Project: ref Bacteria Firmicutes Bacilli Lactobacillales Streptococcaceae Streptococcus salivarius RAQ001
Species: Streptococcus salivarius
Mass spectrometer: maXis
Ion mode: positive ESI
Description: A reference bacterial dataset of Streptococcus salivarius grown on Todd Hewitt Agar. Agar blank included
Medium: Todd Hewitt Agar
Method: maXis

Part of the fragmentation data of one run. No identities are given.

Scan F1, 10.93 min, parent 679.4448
150.0833; 17 | 313.1783; 71 | 402.1667; 14 | 493.2380; 17 | 511.5425; 15 | 538.0030; 15 | 549.3096; 23 | 553.3863; 100 | 554.3839; 24 | 599.8094; 15
605.3714; 67 | 606.3899; 20 | 607.3877; 16 | 661.4357; 48 | 662.4456; 18 | 677.4049; 93 | 677.4838; 14 | 679.4391; 22

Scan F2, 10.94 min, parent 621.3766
87.0420; 5 | 108.1314; 5 | 135.0035; 5 | 176.0629; 5 | 263.1953; 10 | 313.1785; 100 | 314.1842; 17 | 315.1764; 11 | 356.3099; 5 | 465.3846; 5
553.3876; 64 | 554.3885; 27 | 555.3848; 10 | 573.3603; 7 | 588.4190; 6 | 617.9101; 5 | 619.3645; 36 | 619.4352; 6

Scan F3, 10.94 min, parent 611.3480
61.8964; 11 | 80.9469; 12 | 89.0584; 12 | 245.0435; 10 | 284.8173; 10 | 311.2850; 12 | 311.3095; 10 | 313.0798; 12 | 313.1815; 82 | 314.1873; 25
315.1778; 13 | 523.2637; 10 | 553.3867; 100 | 554.3922; 30 | 554.5033; 11 | 565.5712; 11 | 567.0709; 11 | 589.3693; 20

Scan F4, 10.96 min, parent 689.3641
200.9520; 15 | 204.0552; 13 | 209.9671; 14 | 263.1961; 20 | 281.8460; 13 | 313.1788; 78 | 314.1772; 23 | 316.1545; 14 | 355.2001; 15 | 371.2401; 15
449.8507; 13 | 459.2809; 12 | 512.9876; 13 | 553.3897; 100 | 554.3903; 21 | 555.3822; 17 | 577.5380; 13 | 685.4254; 16

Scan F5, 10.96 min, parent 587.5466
88.0501; 8 | 135.0036; 10 | 175.0358; 9 | 190.9078; 9 | 226.9468; 9 | 245.8472; 8 | 253.1047; 9 | 285.2606; 9 | 404.2553; 8 | 487.3157; 10
514.3035; 9 | 553.3373; 10 | 561.3484; 8 | 567.3459; 8 | 573.2182; 8 | 580.4850; 8 | 585.3757; 8 | 587.5462; 100

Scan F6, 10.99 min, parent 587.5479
63.0499; 9 | 122.9822; 6 | 132.9926; 7 | 135.0068; 7 | 291.2008; 6 | 307.1120; 10 | 324.9067; 7 | 366.2632; 7 | 453.1337; 6 | 459.3262; 8
473.3835; 7 | 479.2710; 8 | 502.4491; 6 | 516.3792; 7 | 565.3834; 11 | 585.4825; 6 | 585.5315; 6 | 587.5485; 100

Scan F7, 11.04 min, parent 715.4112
115.0821; 11 | 176.0658; 12 | 193.1531; 12 | 207.1483; 10 | 244.8479; 12 | 331.7177; 11 | 363.1689; 11 | 380.1064; 10 | 398.8461; 12 | 443.9554; 14
444.2696; 10 | 647.4131; 16 | 648.4462; 18 | 669.4073; 100 | 670.4082; 63 | 671.1487; 10 | 671.4120; 19 | 713.4589; 14

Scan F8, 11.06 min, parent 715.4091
140.0741; 11 | 151.1474; 12 | 176.0630; 11 | 216.9273; 12 | 221.1565; 15 | 235.0864; 11 | 312.0959; 19 | 315.9392; 12 | 437.0168; 17 | 537.3037; 15
574.3897; 14 | 575.2857; 14 | 648.4249; 15 | 668.7042; 13 | 669.4033; 100 | 670.4091; 72 | 671.4172; 26 | 712.9963; 13

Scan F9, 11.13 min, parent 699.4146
88.0503; 5 | 115.0737; 5 | 158.9617; 5 | 206.1369; 5 | 226.9480; 15 | 260.1221; 5 | 312.0052; 6 | 356.2170; 5 | 427.8487; 5 | 430.2905; 5
447.0860; 7 | 475.0936; 6 | 534.9985; 5 | 545.7192; 7 | 554.3956; 5 | 559.5187; 5 | 563.6879; 6 | 699.4139; 100

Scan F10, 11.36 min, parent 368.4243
95.0892; 12 | 111.1182; 12 | 162.0492; 9 | 162.9158; 6 | 177.0034; 10 | 183.1763; 10 | 184.8914; 9 | 190.9217; 8 | 200.9696; 7 | 257.2315; 10
309.1880; 6 | 322.3137; 7 | 324.3228; 24 | 325.3233; 21 | 326.3341; 8 | 349.3269; 9 | 350.2983; 6 | 368.4228; 100

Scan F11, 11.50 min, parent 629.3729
117.0911; 6 | 158.9641; 10 | 162.0466; 7 | 177.1118; 6 | 200.1274; 6 | 226.9529; 11 | 299.8566; 8 | 302.2123; 7 | 317.0958; 6 | 443.0677; 6
470.3257; 6 | 496.2695; 6 | 521.0294; 8 | 559.5137; 5 | 560.3553; 8 | 609.3916; 6 | 626.4763; 6 | 629.3749; 100

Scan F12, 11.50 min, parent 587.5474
80.9435; 7 | 99.0808; 8 | 135.0014; 9 | 158.9655; 7 | 178.9047; 7 | 184.9049; 7 | 186.8835; 7 | 203.1790; 8 | 216.9214; 15 | 226.9509; 8
260.9432; 7 | 294.9577; 7 | 332.8736; 7 | 445.0240; 9 | 468.8654; 7 | 585.2270; 8 | 585.4242; 7 | 587.5458; 100

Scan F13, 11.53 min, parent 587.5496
80.9490; 11 | 128.9523; 11 | 136.1125; 11 | 158.9618; 10 | 163.8817; 9 | 164.0293; 10 | 176.0646; 11 | 186.8974; 10 | 216.9210; 28 | 218.9169; 11
226.9622; 11 | 236.1334; 9 | 270.9836; 10 | 284.2917; 10 | 337.9712; 9 | 382.9686; 11 | 561.8583; 10 | 587.5502; 100

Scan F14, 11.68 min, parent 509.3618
80.9452; 13 | 104.9674; 13 | 135.0027; 26 | 148.9387; 14 | 164.0671; 17 | 176.0644; 31 | 180.9845; 17 | 184.8940; 15 | 226.9497; 14 | 230.2498; 15
256.2611; 62 | 257.2631; 13 | 283.2644; 30 | 296.2048; 15 | 343.1613; 13 | 369.2092; 20 | 371.1560; 13 | 509.3585; 100

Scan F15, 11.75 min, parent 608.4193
90.9783; 6 | 115.0434; 5 | 120.9882; 5 | 150.9272; 5 | 158.9612; 5 | 191.0229; 5 | 193.0450; 5 | 200.9519; 5 | 253.0144; 5 | 282.2698; 7
287.1435; 5 | 291.8177; 5 | 335.8427; 5 | 465.3415; 5 | 467.2990; 5 | 497.7842; 7 | 543.5555; 5 | 608.4176; 100

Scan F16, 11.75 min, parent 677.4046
90.9745; 17 | 99.0826; 13 | 162.0478; 14 | 176.0647; 14 | 184.8884; 13 | 218.9151; 13 | 231.9904; 14 | 234.8910; 15 | 262.8762; 16 | 264.1638; 13
294.8820; 14 | 439.2047; 15 | 458.8333; 13 | 507.1866; 13 | 510.3297; 13 | 640.4069; 13 | 675.5432; 18 | 677.4053; 100

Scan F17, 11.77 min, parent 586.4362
158.9630; 17 | 159.1419; 8 | 190.0216; 7 | 249.1904; 7 | 282.1565; 12 | 283.2963; 8 | 418.2466; 24 | 419.2587; 12 | 420.2500; 9 | 474.3126; 100
474.3654; 11 | 475.3184; 25 | 475.3828; 7 | 530.3771; 30 | 530.4777; 7 | 531.3790; 10 | 551.3561; 7 | 586.4362; 24

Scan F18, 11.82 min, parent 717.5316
117.0931; 12 | 130.1580; 16 | 175.0341; 18 | 216.9212; 12 | 254.9154; 11 | 345.9287; 13 | 389.9118; 13 | 474.3152; 23 | 474.3821; 12 | 475.3163; 32
530.3758; 79 | 531.3781; 16 | 532.3764; 15 | 582.8819; 12 | 586.4337; 100 | 587.4335; 37 | 661.3729; 13 | 673.0288; 12

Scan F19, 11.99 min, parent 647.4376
117.0912; 12 | 175.0624; 12 | 176.0669; 11 | 206.1397; 11 | 218.9187; 13 | 226.9510; 22 | 288.9561; 10 | 302.2058; 10 | 344.8581; 10 | 362.9873; 10
481.7854; 10 | 561.3964; 10 | 588.5507; 10 | 608.4195; 100 | 609.4236; 46 | 610.4263; 15 | 645.4995; 23 | 647.4341; 34

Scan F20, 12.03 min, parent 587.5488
158.9656; 16 | 164.8292; 9 | 184.8922; 15 | 199.1244; 8 | 216.9244; 11 | 220.0520; 9 | 226.9556; 9 | 239.1420; 7 | 282.1764; 9 | 427.2417; 8
468.9939; 9 | 531.3875; 7 | 542.9025; 10 | 565.8844; 9 | 583.6595; 8 | 585.4598; 8 | 585.5337; 18 | 587.5474; 100

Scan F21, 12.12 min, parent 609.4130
80.9468; 13 | 107.9783; 13 | 161.0255; 11 | 176.0641; 9 | 176.9949; 12 | 198.9867; 12 | 200.9489; 11 | 210.8867; 10 | 226.9493; 14 | 270.9824; 9
283.2590; 9 | 286.0428; 12 | 323.3022; 10 | 327.3287; 10 | 369.2114; 9 | 531.3585; 16 | 588.8619; 11 | 609.4149; 100

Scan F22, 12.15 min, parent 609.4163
117.0867; 7 | 135.0012; 13 | 200.9600; 13 | 226.8778; 7 | 255.2199; 7 | 282.2833; 7 | 338.9505; 7 | 369.2077; 13 | 381.2967; 8 | 406.9335; 7
443.2347; 7 | 478.4000; 7 | 479.2725; 10 | 488.4308; 7 | 539.4067; 8 | 575.6240; 8 | 604.0196; 9 | 609.4127; 100

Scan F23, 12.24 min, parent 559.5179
117.0997; 9 | 158.9633; 24 | 158.9866; 10 | 162.0442; 8 | 218.9162; 9 | 219.9816; 10 | 222.9822; 9 | 226.9514; 23 | 250.1771; 10 | 270.9800; 18
294.9407; 9 | 308.1788; 9 | 316.9862; 9 | 395.2296; 8 | 452.0339; 8 | 536.8434; 11 | 557.5309; 9 | 559.5164; 100

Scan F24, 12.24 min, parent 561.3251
162.0530; 9 | 171.1001; 10 | 175.0280; 9 | 176.0447; 11 | 176.0624; 10 | 211.0346; 11 | 235.1384; 12 | 242.8457; 9 | 282.2812; 11 | 310.3140; 10
388.2381; 9 | 441.2119; 10 | 497.6878; 9 | 515.3173; 26 | 558.4654; 9 | 559.3840; 47 | 559.5158; 100 | 561.3209; 47

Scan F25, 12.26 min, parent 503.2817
125.0318; 13 | 143.1208; 13 | 158.9639; 15 | 162.0487; 14 | 163.0603; 11 | 168.0737; 13 | 176.0642; 35 | 184.8888; 12 | 184.9832; 11 | 195.1056; 11
301.1279; 12 | 323.9393; 12 | 356.0662; 12 | 394.0563; 12 | 457.2736; 35 | 462.1356; 11 | 501.3874; 15 | 503.2822; 100

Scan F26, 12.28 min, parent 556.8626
135.0036; 74 | 148.9509; 69 | 157.0050; 69 | 160.9778; 86 | 217.0399; 68 | 218.9271; 71 | 218.9837; 76 | 226.8748; 88 | 226.9516; 100 | 236.9890; 85
245.0498; 71 | 267.1742; 82 | 302.0531; 78 | 344.0531; 88 | 481.2261; 83 | 487.3638; 82 | 502.2566; 90 | 542.5369; 88

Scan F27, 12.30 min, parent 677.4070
111.0573; 17 | 158.9587; 30 | 158.9863; 19 | 184.9031; 15 | 216.9196; 15 | 243.2759; 16 | 264.8881; 16 | 270.9883; 29 | 324.2969; 15 | 337.9517; 17
360.3172; 17 | 370.0153; 15 | 455.1829; 17 | 511.2438; 23 | 524.6238; 17 | 629.4421; 15 | 675.5504; 41 | 677.4038; 100

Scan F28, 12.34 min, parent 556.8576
130.1015; 86 | 134.0123; 66 | 158.9631; 66 | 162.0554; 63 | 184.8833; 71 | 216.9185; 68 | 226.9530; 86 | 252.8979; 100 | 286.0483; 75 | 293.0489; 80
304.9946; 68 | 362.1882; 65 | 390.9950; 80 | 427.9016; 66 | 509.4016; 62 | 516.9897; 66 | 553.8428; 70 | 554.4353; 62

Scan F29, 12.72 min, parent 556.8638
99.0773; 29 | 158.9606; 47 | 161.0820; 28 | 200.1422; 27 | 217.9233; 24 | 218.9457; 26 | 226.9537; 100 | 243.9413; 27 | 270.9809; 36 | 314.1861; 27
354.9809; 31 | 375.2516; 28 | 420.9738; 29 | 492.9953; 30 | 553.3865; 30 | 553.8460; 36 | 554.3705; 38 | 554.4322; 45

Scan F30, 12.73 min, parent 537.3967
135.0016; 2 | 176.0644; 2 | 256.2655; 7 | 282.2778; 3 | 283.2589; 3 | 283.3172; 2 | 284.2935; 5 | 285.8103; 2 | 307.2133; 2 | 311.2869; 4
318.9114; 2 | 338.8233; 3 | 381.7870; 2 | 404.6681; 2 | 442.8049; 3 | 491.5212; 2 | 535.4036; 2 | 537.3956; 100
